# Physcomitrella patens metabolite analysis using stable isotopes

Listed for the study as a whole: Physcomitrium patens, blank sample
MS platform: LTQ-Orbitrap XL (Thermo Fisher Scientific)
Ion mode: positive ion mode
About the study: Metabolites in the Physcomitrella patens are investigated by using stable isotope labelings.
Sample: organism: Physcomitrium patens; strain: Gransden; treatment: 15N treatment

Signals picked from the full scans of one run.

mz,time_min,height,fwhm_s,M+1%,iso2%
342.176,16.85,1.9e6,14,15,4
325.149,16.85,1.4e6,12,14,-
303.082,16.85,1.4e6,8,11,4
419.124,16.92,2.4e6,12,16,-
367.123,16.98,5.3e6,25,15,2
384.150,16.98,2.0e6,27,-,-
733.240,16.98,1.2e6,12,31,9
629.255,17.02,4.8e6,9,27,5
263.138,17.05,2.2e7,9,12,1
262.142,17.05,1.7e6,9,7,4
198.124,17.08,5.2e6,7,23,-
197.626,17.08,1.5e6,7,-,-
395.241,17.08,1.2e6,9,20,4
182.138,17.11,3.8e6,10,22,-
363.269,17.11,1.8e6,8,22,-
180.144,17.11,1.6e6,8,24,-
181.640,17.11,1.1e6,8,16,-
419.077,17.14,2.8e6,10,18,5
189.146,17.18,5.8e7,9,3,-
372.204,17.18,2.5e6,9,43,-
349.113,17.18,2.1e6,25,15,-
743.400,17.18,1.3e6,8,44,8
187.152,17.24,4.1e7,8,36,-
188.149,17.24,2.6e7,11,1,13
189.146,17.26,1.3e8,8,21,-
377.284,17.26,3.7e7,11,-,-
188.647,17.26,3.5e7,8,-,-
376.287,17.26,1.1e7,11,-,-
360.193,17.26,2.1e6,8,31,-
289.183,17.26,1.3e6,11,17,-
373.296,17.29,1.2e7,11,21,-
374.293,17.29,4.4e6,11,-,-
343.102,17.29,2.0e6,11,20,-
468.171,17.34,1.7e6,11,-,-
469.168,17.36,9.7e6,14,20,2
172.154,17.36,1.4e6,9,18,-
170.160,17.36,1.2e6,9,24,-
411.184,17.41,4.4e6,20,17,-
295.098,17.44,1.8e6,8,13,4
182.138,17.44,1.3e6,6,27,-
